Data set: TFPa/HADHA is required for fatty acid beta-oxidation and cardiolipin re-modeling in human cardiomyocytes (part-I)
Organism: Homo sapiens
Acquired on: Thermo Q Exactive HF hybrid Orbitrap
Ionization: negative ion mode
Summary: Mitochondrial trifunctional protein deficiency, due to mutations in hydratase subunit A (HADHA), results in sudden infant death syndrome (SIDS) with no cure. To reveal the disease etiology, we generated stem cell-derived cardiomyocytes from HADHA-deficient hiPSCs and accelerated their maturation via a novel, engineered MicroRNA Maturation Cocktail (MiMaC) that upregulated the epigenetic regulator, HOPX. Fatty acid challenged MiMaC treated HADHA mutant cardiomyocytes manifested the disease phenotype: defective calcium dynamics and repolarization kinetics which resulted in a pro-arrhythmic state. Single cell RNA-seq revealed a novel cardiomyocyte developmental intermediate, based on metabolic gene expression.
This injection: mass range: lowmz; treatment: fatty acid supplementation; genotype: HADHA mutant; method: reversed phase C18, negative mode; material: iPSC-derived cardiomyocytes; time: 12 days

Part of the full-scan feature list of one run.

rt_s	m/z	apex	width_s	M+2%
493	297.244	1.5e5	7	-
494	805.625	3.3e5	6	26
494	403.307	1.5e5	11	-
494	212.017	8.3e5	14	-
494	763.578	2.0e5	7	-
494	465.328	1.9e5	7	-
495	450.315	7.5e5	13	-
495	420.323	3.4e5	9	-
495	605.447	3.2e5	11	-
495	812.655	2.1e5	4	-
495	255.073	2.0e5	16	-
495	212.097	1.6e5	13	-
495	451.309	1.5e5	2	-
496	114.935	2.3e5	18	-
496	303.233	1.6e5	15	-
497	134.894	1.4e6	6	-
497	697.600	3.6e5	4	-
497	239.059	3.3e5	4	-
497	313.079	1.8e5	3	-
497	165.040	1.6e5	3	-
498	736.488	1.3e6	5	-
500	212.927	2.0e5	11	-
500	696.652	1.6e5	5	-
500	710.668	2.0e5	3	-
500	135.894	1.4e5	9	-
501	112.984	6.2e5	8	-
502	212.134	5.7e5	3	-
502	212.059	3.8e5	58	-
502	102.931	1.8e5	15	-
502	263.950	1.4e5	15	-
502	116.927	8.4e5	3	-
502	243.953	1.4e5	3	-
502	481.331	1.4e5	8	-
503	146.965	9.0e5	6	-
503	394.263	5.2e5	12	-
503	116.920	1.8e5	13	-
503	220.960	1.5e5	13	-
503	367.244	1.5e6	13	37
503	115.920	1.2e6	9	-
503	156.980	4.1e5	15	-
